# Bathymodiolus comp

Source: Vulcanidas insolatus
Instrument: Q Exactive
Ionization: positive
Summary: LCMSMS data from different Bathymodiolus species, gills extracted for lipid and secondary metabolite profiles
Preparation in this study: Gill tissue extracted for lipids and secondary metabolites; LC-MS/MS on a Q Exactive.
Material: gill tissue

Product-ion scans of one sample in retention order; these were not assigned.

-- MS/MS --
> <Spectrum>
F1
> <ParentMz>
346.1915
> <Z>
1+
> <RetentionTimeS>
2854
# M/Z	Abund
57.0705	4
67.0549	4
69.0705	4
81.0706	4
83.0858	4
90.9771	4
95.0860	6
97.1017	5
210.8731	5
212.8720	6
255.1565	11
266.2479	9
270.8774	6
272.8729	5
273.1669	5
274.8719	7
284.2581	100
285.2614	26
287.1451	6
338.8011	7
343.1625	6
346.1918	39

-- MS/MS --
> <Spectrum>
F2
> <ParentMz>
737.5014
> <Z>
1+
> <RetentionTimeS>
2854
# M/Z	Abund
59.0500	3
90.9773	7
97.1014	2
184.0737	9
236.9754	2
327.8830	2
443.3492	2
692.9893	2
737.5031	100

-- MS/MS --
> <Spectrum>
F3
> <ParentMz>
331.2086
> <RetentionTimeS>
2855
# M/Z	Abund
98.9846	16
240.8662	4
258.8772	20
268.2633	12
269.2668	80
270.2698	11
284.8566	7
302.8669	25
303.8678	3
331.2088	100

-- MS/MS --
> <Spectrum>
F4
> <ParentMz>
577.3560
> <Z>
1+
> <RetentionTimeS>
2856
# M/Z	Abund
52.0174	1
59.0496	2
90.9765	7
91.0577	2
149.8173	1
190.0012	1
272.8725	3
453.2546	2
497.2747	7
505.3281	3
577.3516	100

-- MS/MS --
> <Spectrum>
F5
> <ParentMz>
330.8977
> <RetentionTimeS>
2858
# M/Z	Abund
98.9846	18
240.8667	3
258.8771	18
268.2636	13
269.2668	100
270.2697	9
284.8563	6
301.8704	2
302.8669	23

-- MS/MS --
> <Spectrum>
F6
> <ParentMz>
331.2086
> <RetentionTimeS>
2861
# M/Z	Abund
98.9846	16
178.8657	2
240.8663	4
258.8771	21
259.8788	2
268.2633	13
269.2667	79
270.2699	11
284.8560	8
302.8669	26
303.8672	3
331.2089	100

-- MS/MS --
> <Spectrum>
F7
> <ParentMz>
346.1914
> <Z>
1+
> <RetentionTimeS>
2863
# M/Z	Abund
57.0708	4
69.0707	5
81.0704	4
83.0861	5
95.0859	5
97.1017	5
121.1015	3
210.8740	4
212.8712	5
255.1567	7
266.2481	12
270.8773	6
272.8741	4
273.1674	5
274.8713	8
279.2323	4
284.2585	100
285.2617	26
287.1476	6
338.8013	5
343.1627	7
346.1921	36

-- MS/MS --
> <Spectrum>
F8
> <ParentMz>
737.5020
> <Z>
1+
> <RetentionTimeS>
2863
# M/Z	Abund
58.0845	2
59.0497	8
90.9770	5
184.0732	14
188.8863	2
601.0494	3
737.5034	100

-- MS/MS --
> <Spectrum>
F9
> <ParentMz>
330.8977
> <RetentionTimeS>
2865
# M/Z	Abund
98.9846	16
240.8666	3
258.8770	17
268.2633	15
269.2667	100
270.2697	9
284.8559	6
301.8699	2
302.8669	22

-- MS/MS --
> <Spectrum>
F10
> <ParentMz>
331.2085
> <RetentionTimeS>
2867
# M/Z	Abund
98.9846	16
178.8660	2
240.8666	4
258.8770	20
259.8777	2
268.2634	11
269.2667	75
270.2701	11
284.8562	7
302.8670	24
303.8682	2
331.2089	100

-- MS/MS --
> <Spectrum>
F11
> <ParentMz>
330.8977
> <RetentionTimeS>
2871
# M/Z	Abund
98.9845	15
240.8659	4
258.8770	19
268.2634	15
269.2667	100
270.2697	10
284.8560	7
301.8693	2
302.8668	23

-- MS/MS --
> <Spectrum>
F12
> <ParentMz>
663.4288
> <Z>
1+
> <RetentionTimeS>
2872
# M/Z	Abund
59.0498	4
89.0600	3
90.9772	5
158.9631	2
387.1654	3
663.4292	100

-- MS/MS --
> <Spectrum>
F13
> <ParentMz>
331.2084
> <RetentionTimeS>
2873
# M/Z	Abund
98.9846	19
240.8659	3
258.8772	21
259.8780	2
268.2634	13
269.2668	84
270.2698	11
284.8559	8
302.8668	25
303.8676	3
331.2089	100

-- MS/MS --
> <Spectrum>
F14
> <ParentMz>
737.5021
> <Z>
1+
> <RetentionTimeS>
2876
# M/Z	Abund
59.0501	2
74.1035	2
90.9772	7
146.9815	2
158.1766	2
182.0320	1
184.0742	12
737.5070	100

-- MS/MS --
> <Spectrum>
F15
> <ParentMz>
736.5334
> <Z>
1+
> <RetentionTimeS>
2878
# M/Z	Abund
59.0500	3
80.9481	4
90.9772	5
184.0736	10
294.1535	3
302.7159	2
418.8011	2
491.6544	2
583.7216	2
608.2845	2
718.6395	2
736.5328	100

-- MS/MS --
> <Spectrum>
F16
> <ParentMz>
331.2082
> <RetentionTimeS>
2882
# M/Z	Abund
98.9846	17
240.8663	4
258.8771	24
268.2634	12
269.2668	85
270.2698	13
284.8561	7
302.8671	26
303.8675	3
331.2089	100

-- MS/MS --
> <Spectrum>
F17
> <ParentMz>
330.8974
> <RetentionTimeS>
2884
# M/Z	Abund
98.9846	14
240.8666	3
257.8800	2
258.8771	17
268.2634	15
269.2667	100
270.2697	10
284.8560	5
302.8667	19

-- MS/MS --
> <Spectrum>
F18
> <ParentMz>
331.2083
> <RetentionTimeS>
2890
# M/Z	Abund
98.9846	16
178.8665	2
240.8666	4
258.8772	22
259.8778	2
268.2634	11
269.2668	76
270.2700	12
284.8564	7
302.8670	25
303.8670	2
331.2090	100

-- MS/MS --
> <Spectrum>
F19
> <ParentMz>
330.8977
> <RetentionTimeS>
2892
# M/Z	Abund
98.9846	15
240.8663	3
258.8771	19
268.2634	15
269.2668	100
270.2700	9
284.8563	6
301.8703	2
302.8669	22

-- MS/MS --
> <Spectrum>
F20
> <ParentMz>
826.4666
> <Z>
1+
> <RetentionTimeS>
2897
# M/Z	Abund
59.0497	4
90.9773	6
184.0736	23
232.2157	4
242.8537	5
248.2365	5
314.1646	25
315.1659	36
316.1617	100
345.1745	7
346.1712	26
362.1878	5
364.1849	22
424.1999	6
475.5082	4
498.2995	5
516.5195	4
569.3824	13
570.3857	31
582.3945	5
599.4019	6
600.3981	20

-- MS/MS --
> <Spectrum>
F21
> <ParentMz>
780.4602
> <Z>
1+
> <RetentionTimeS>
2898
# M/Z	Abund
56.0502	8
81.0702	3
184.0733	24
231.2109	12
248.2362	18
249.2413	3
314.1640	26
315.1651	28
316.1621	100
335.1576	3
344.1761	4
345.1791	3
346.1732	18
362.1833	3
364.1838	14
382.1926	3
552.3797	4
568.3804	3
569.3914	13
570.3872	24
582.3847	10
600.4004	10

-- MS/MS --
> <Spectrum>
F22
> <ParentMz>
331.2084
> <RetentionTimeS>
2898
# M/Z	Abund
98.9845	17
178.8655	2
240.8660	5
258.8769	19
259.8781	2
268.2632	13
269.2666	86
270.2698	12
284.8560	7
302.8669	24
303.8677	2
331.2088	100

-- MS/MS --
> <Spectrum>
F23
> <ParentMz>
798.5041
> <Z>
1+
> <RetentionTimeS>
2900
# M/Z	Abund
59.0498	4
67.0643	17
76.9576	3
86.0970	4
90.9771	5
95.0861	3
146.9817	11
158.9339	2
184.0737	36
225.1924	2
336.2195	33
354.2315	100
355.2351	3
372.2431	15
396.2421	87
397.2445	6
414.2549	6
433.2662	3
433.3366	3
442.1893	4
473.1431	3
615.4332	4

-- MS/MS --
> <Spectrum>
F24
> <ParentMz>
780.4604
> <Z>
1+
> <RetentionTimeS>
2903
# M/Z	Abund
56.0502	7
67.0485	10
121.1011	4
184.0732	20
231.2112	12
248.2374	22
314.1645	28
315.1655	29
316.1624	100
335.1581	7
344.1754	4
345.1772	3
346.1728	20
362.1822	4
363.1875	8
364.1840	14
382.1943	3
552.3778	3
569.3907	12
570.3894	26
582.3860	12
600.3979	10

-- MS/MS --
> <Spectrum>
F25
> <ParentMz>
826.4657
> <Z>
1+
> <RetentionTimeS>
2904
# M/Z	Abund
90.9769	6
152.0933	4
184.0736	22
231.2110	7
237.0276	4
248.2379	14
314.1649	37
315.1670	33
316.1623	100
345.1761	6
346.1727	24
363.1880	12
364.1840	27
394.3551	3
424.2044	4
502.4621	5
512.5098	3
569.3894	16
570.3914	35
582.3876	14
599.4019	14
600.3977	19

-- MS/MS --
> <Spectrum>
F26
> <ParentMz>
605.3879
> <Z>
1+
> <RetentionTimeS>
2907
# M/Z	Abund
52.9393	1
76.8941	1
79.9245	1
81.0700	1
90.9769	5
94.9066	1
140.1763	1
207.8306	1
266.1939	1
289.0533	1
364.7802	2
436.2269	1
508.9420	1
573.7802	1
605.3864	100

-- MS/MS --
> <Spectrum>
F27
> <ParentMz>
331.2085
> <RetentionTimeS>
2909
# M/Z	Abund
98.9846	17
178.8666	2
240.8663	3
258.8771	21
268.2634	11
269.2667	80
270.2696	13
284.8564	7
302.8670	24
303.8677	2
331.2089	100

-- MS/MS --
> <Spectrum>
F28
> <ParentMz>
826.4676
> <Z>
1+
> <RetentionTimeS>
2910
# M/Z	Abund
90.9771	23
184.0735	37
231.2113	12
248.2374	25
314.1641	32
315.1649	55
316.1620	100
344.1740	9
346.1722	14
363.1852	11
364.1831	13
447.9756	6
569.3927	7
570.3844	47
600.3956	15
753.5400	7
802.8249	6

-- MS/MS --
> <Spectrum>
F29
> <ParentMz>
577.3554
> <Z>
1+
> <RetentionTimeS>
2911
# M/Z	Abund
57.0708	2
59.0498	2
67.0268	11
90.9771	7
91.0578	2
123.8491	1
166.1256	1
272.8745	7
291.7280	1
292.1582	2
302.8677	2
351.3109	1
355.0677	2
364.7828	2
497.2825	7
577.3521	100

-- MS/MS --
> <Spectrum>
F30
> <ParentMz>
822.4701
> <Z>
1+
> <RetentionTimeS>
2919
# M/Z	Abund
57.0709	4
59.0500	6
86.0969	4
90.9772	6
95.0862	5
184.0733	10
231.2108	6
248.2363	6
312.1656	100
331.1592	6
342.1779	30
360.1869	24
363.0042	5
396.0918	5
454.8687	5
547.1496	6
548.3672	5
566.3903	27
596.3984	10
639.4954	20
